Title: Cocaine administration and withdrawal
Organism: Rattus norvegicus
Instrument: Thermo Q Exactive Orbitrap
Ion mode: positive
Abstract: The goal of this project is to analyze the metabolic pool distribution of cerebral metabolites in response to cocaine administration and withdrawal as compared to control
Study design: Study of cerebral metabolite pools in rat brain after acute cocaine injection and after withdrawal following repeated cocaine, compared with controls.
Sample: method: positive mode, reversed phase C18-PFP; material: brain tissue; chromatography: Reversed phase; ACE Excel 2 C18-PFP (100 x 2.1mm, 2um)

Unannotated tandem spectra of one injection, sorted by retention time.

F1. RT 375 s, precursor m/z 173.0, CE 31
n	m/z	intensità
1	140.2	54
2	141.0	1000
3	158.9	14

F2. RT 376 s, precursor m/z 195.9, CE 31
n	m/z	intensità
1	151.1	16
2	154.1	11
3	163.9	1000
4	167.1	15
5	177.1	14
6	178.1	20
7	181.7	12

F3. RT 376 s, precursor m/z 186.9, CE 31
n	m/z	intensità
1	110.2	37
2	111.2	64
3	116.2	16
4	120.1	23
5	123.1	142
6	124.1	19
7	126.3	166
8	127.1	57
9	128.1	19
10	129.1	23
11	131.1	22
12	138.5	17
13	139.2	61
14	140.2	146
15	141.0	156
16	142.0	64
17	143.0	161
18	144.0	37
19	145.1	33
20	146.1	33
21	150.3	17
22	151.0	84
23	154.0	258
24	155.0	426
25	156.0	32
26	157.0	50
27	158.1	96
28	159.0	106
29	160.2	28
30	168.0	272
31	169.0	1000
32	170.0	118
33	171.0	29
34	172.0	24
35	173.0	28
36	187.0	87

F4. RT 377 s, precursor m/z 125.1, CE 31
n	m/z	intensità
1	93.1	107
2	107.0	1000
3	125.0	97

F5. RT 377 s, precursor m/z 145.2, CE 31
n	m/z	intensità
1	84.2	19
2	85.1	270
3	86.2	26
4	98.2	21
5	99.1	236
6	100.1	13
7	101.0	65
8	102.1	17
9	103.1	13
10	116.2	13
11	118.2	11
12	127.0	1000
13	128.1	17

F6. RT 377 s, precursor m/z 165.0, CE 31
n	m/z	intensità
1	118.0	163
2	119.1	19
3	132.0	678
4	133.0	1000
5	134.0	406
6	135.0	27
7	149.9	34
8	151.0	20

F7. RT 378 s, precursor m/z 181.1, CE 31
n	m/z	intensità
1	132.2	27
2	133.1	401
3	134.1	635
4	135.1	165
5	136.1	14
6	147.8	14
7	149.0	1000
8	151.0	10
9	152.2	42
10	153.1	14
11	161.2	19
12	162.1	58
13	163.1	50
14	167.0	12

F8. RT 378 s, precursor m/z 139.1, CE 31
n	m/z	intensità
1	81.2	17
2	83.2	30
3	93.2	22
4	95.1	43
5	97.2	12
6	107.0	501
7	109.0	15
8	110.1	17
9	111.2	18
10	121.0	1000
11	125.0	93
12	139.0	105

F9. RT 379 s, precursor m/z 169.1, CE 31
n	m/z	intensità
1	95.2	11
2	107.2	54
3	109.1	41
4	111.2	17
5	122.3	17
6	123.2	128
7	124.2	14
8	125.1	24
9	126.1	20
10	127.1	14
11	132.0	40
12	133.1	21
13	135.0	25
14	136.1	69
15	137.0	1000
16	140.1	41
17	141.1	223
18	150.1	188
19	151.1	796
20	152.1	47
21	155.0	33

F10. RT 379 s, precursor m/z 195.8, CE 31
n	m/z	intensità
1	163.9	1000
2	181.7	11

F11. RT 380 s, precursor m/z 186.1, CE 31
n	m/z	intensità
1	73.0	16
2	95.1	12
3	109.2	12
4	110.1	265
5	111.2	41
6	114.2	11
7	123.2	49
8	125.1	15
9	126.1	51
10	127.1	15
11	129.2	10
12	138.2	14
13	139.1	60
14	140.2	71
15	141.1	36
16	142.0	32
17	143.1	51
18	145.2	10
19	149.1	30
20	150.4	21
21	151.2	17
22	153.9	1000
23	155.0	35
24	156.1	16
25	157.1	101
26	158.1	43
27	159.1	19
28	167.1	322
29	168.1	169
30	169.1	204
31	170.1	63
32	171.1	11
33	171.8	65

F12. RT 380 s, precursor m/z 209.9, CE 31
n	m/z	intensità
1	124.2	13
2	139.0	90
3	140.2	13
4	153.1	19
5	163.1	56
6	164.1	53
7	165.1	18
8	166.0	20
9	167.1	92
10	176.2	12
11	177.1	81
12	177.9	1000
13	179.1	31
14	180.0	50
15	181.0	29
16	182.0	55
17	191.1	58
18	192.1	69
19	193.1	13
20	195.2	24
21	196.0	10

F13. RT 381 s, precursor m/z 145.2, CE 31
n	m/z	intensità
1	85.1	172
2	86.2	14
3	98.3	16
4	99.1	246
5	101.0	14
6	102.1	16
7	103.2	11
8	115.9	11
9	117.1	11
10	127.0	1000

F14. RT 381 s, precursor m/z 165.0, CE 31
n	m/z	intensità
1	118.0	111
2	119.0	13
3	132.0	499
4	133.0	1000
5	134.0	288
6	135.0	24
7	149.9	31
8	150.8	17

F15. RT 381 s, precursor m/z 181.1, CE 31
n	m/z	intensità
1	105.0	35
2	121.2	13
3	133.1	414
4	134.1	715
5	135.1	190
6	136.2	20
7	138.0	13
8	139.2	13
9	148.1	24
10	149.0	1000
11	150.0	11
12	150.9	13
13	152.1	58
14	153.2	21
15	161.0	19
16	162.1	56
17	163.1	81
18	164.0	20
19	166.9	14

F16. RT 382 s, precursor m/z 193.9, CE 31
n	m/z	intensità
1	85.2	15
2	105.1	11
3	121.1	52
4	122.3	13
5	123.2	14
6	124.1	11
7	133.4	24
8	134.2	13
9	135.0	53
10	136.6	18
11	137.2	15
12	146.1	20
13	147.0	297
14	148.0	85
15	149.0	810
16	150.0	94
17	151.1	88
18	152.0	38
19	157.2	12
20	160.0	16
21	161.0	112
22	162.0	1000
23	163.0	66
24	164.0	34
25	165.0	227
26	166.2	91
27	167.0	20
28	173.1	10
29	175.0	240
30	176.1	120
31	177.0	49
32	178.1	24
33	179.1	32
34	180.0	40

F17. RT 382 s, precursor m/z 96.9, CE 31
n	m/z	intensità
1	55.1	195
2	67.1	73
3	68.5	124
4	69.2	638
5	79.2	1000
6	97.1	62

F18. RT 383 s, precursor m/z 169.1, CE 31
n	m/z	intensità
1	95.1	19
2	107.2	64
3	109.1	50
4	111.3	11
5	122.1	10
6	123.1	149
7	124.1	11
8	125.1	26
9	126.1	18
10	127.2	13
11	132.0	25
12	133.1	24
13	135.0	11
14	136.1	35
15	137.0	594
16	139.1	12
17	140.1	39
18	141.1	241
19	149.2	19
20	150.3	192
21	151.1	1000
22	152.1	48
23	155.0	20

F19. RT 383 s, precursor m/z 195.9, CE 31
n	m/z	intensità
1	164.1	1000

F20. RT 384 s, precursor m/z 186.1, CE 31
n	m/z	intensità
1	77.1	31
2	95.1	35
3	104.0	31
4	110.1	810
5	111.1	85
6	114.1	30
7	120.0	48
8	121.1	33
9	123.2	115
10	125.2	89
11	126.1	140
12	127.1	50
13	129.1	38
14	130.2	29
15	138.2	36
16	139.1	153
17	140.1	158
18	141.0	151
19	142.0	73
20	143.1	264
21	144.1	30
22	145.1	46
23	149.2	117
24	150.5	30
25	151.2	58
26	153.2	106
27	154.0	556
28	155.1	91
29	156.1	48
30	157.1	286
31	158.1	117
32	159.0	83
33	167.1	1000
34	168.1	430
35	169.0	584
36	170.1	292

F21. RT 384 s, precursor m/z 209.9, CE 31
n	m/z	intensità
1	139.1	58
2	163.0	53
3	164.0	73
4	166.1	12
5	167.1	53
6	168.2	10
7	177.9	1000
8	179.3	21
9	180.0	28
10	181.1	12
11	182.0	42
12	191.1	35
13	192.0	38
14	195.8	15

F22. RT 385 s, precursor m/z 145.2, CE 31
n	m/z	intensità
1	84.2	19
2	85.1	138
3	86.2	12
4	98.1	25
5	99.1	253
6	101.1	20
7	102.1	22
8	127.0	1000
9	128.1	10

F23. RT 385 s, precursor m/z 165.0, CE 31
n	m/z	intensità
1	118.0	53
2	132.0	228
3	133.0	1000
4	134.0	139
5	149.9	15
6	150.9	13

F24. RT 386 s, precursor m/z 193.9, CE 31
n	m/z	intensità
1	134.2	11
2	135.2	17
3	146.4	22
4	147.1	254
5	148.1	45
6	149.0	646
7	150.1	55
8	151.1	28
9	152.1	15
10	161.9	1000
11	163.0	18
12	164.2	16
13	165.0	119
14	166.1	41
15	175.0	129
16	176.1	64
17	179.9	40

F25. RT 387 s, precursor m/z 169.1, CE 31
n	m/z	intensità
1	95.2	11
2	107.2	68
3	109.1	41
4	122.2	22
5	123.2	145
6	124.1	10
7	125.1	18
8	126.1	15
9	127.2	12
10	133.1	14
11	136.0	24
12	137.1	408
13	139.0	11
14	140.1	33
15	141.1	209
16	150.2	153
17	151.1	1000
18	152.1	30
19	154.9	17

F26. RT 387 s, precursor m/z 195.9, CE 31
n	m/z	intensità
1	163.9	1000
2	181.6	13

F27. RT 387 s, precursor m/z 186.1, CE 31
n	m/z	intensità
1	73.1	21
2	77.1	26
3	95.2	54
4	104.1	52
5	107.1	21
6	110.1	659
7	111.2	64
8	115.1	27
9	120.1	35
10	121.1	20
11	123.1	148
12	125.1	58
13	126.2	95
14	127.1	24
15	129.2	29
16	138.3	54
17	139.2	165
18	140.1	132
19	141.0	125
20	142.0	35
21	143.0	188
22	144.1	26
23	149.1	88
24	150.5	23
25	151.2	69
26	153.2	131
27	154.0	223
28	155.1	41
29	156.1	25
30	157.0	193
31	158.1	93
32	159.1	56
33	167.1	1000
34	168.2	435
35	169.1	533
36	170.0	422

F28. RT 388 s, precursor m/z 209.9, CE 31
n	m/z	intensità
1	139.1	34
2	163.1	57
3	164.1	63
4	167.1	41
5	177.9	1000
6	180.0	21
7	181.1	10
8	182.0	25
9	191.1	18
10	192.1	26
11	195.8	18

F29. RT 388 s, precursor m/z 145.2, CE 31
n	m/z	intensità
1	84.3	16
2	85.1	115
3	98.1	20
4	99.1	267
5	101.0	21
6	102.0	21
7	103.2	10
8	117.1	12
9	127.0	1000

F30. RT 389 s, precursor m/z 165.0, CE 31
n	m/z	intensità
1	118.0	47
2	132.0	213
3	133.0	1000
4	134.0	123
5	149.9	11
6	150.9	15

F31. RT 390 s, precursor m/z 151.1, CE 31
n	m/z	intensità
1	59.2	10
2	89.0	18
3	93.2	91
4	95.1	15
5	104.3	15
6	105.2	17
7	107.1	1000
8	109.1	189
9	119.1	12
10	121.0	35
11	122.1	91
12	123.1	333
13	124.2	25
14	130.1	10
15	131.1	41
16	132.1	170
17	133.0	355
18	134.1	19
19	151.1	11

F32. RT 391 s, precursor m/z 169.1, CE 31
n	m/z	intensità
1	95.1	11
2	107.1	74
3	108.3	11
4	109.1	31
5	111.2	14
6	122.0	15
7	123.1	150
8	125.1	15
9	126.2	13
10	127.2	10
11	133.1	17
12	136.0	21
13	137.0	336
14	140.1	34
15	141.1	242
16	149.0	19
17	150.3	156
18	151.1	1000
19	152.1	24
20	155.0	11

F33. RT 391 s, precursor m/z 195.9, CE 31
n	m/z	intensità
1	164.0	1000
2	181.8	12

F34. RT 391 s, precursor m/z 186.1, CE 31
n	m/z	intensità
1	73.3	24
2	77.1	30
3	95.1	45
4	97.2	25
5	104.1	81
6	109.1	34
7	110.1	631
8	111.1	69
9	112.4	27
10	115.2	24
11	120.1	60
12	123.2	113
13	125.1	57
14	126.1	99
15	127.1	31
16	129.1	42
17	138.2	61
18	139.1	198
19	140.1	112
20	141.1	125
21	142.1	44
22	143.0	222
23	144.1	43
24	149.2	70
25	150.6	31
26	151.2	50
27	153.1	95
28	154.0	108
29	154.9	59
30	157.1	264
31	158.0	86
32	159.0	65
33	167.1	1000
34	168.2	418
35	169.1	581
36	170.1	504

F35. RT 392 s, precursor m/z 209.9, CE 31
n	m/z	intensità
1	139.1	32
2	163.0	44
3	164.0	71
4	167.1	29
5	177.9	1000
6	180.0	18
7	182.0	18
8	191.1	16
9	192.1	15
10	195.8	18

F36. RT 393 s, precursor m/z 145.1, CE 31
n	m/z	intensità
1	84.1	19
2	85.2	116
3	98.3	37
4	99.1	289
5	101.1	25
6	102.0	31
7	103.2	10
8	117.0	17
9	126.1	32
10	127.0	1000

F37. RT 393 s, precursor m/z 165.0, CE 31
n	m/z	intensità
1	118.0	62
2	132.0	259
3	133.0	1000
4	134.0	155
5	147.0	10
6	149.9	15
7	150.8	16

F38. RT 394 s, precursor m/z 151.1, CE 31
n	m/z	intensità
1	59.2	11
2	89.1	14
3	93.2	87
4	95.2	20
5	104.2	15
6	105.2	17
7	107.1	1000
8	108.2	12
9	109.2	197
10	114.2	11
11	120.1	10
12	121.1	30
13	122.1	95
14	123.1	314
15	124.2	13
16	131.2	34
17	132.0	166
18	133.0	454
19	134.2	18

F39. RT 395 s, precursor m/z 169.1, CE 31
n	m/z	intensità
1	107.1	73
2	109.2	41
3	111.2	10
4	122.2	16
5	123.1	137
6	125.1	16
7	126.2	12
8	133.2	18
9	136.3	30
10	137.0	272
11	140.1	27
12	141.2	229
13	149.0	27
14	150.3	143
15	151.1	1000
16	152.2	35
17	155.0	10

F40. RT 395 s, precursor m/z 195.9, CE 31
n	m/z	intensità
1	164.0	1000
2	181.7	11
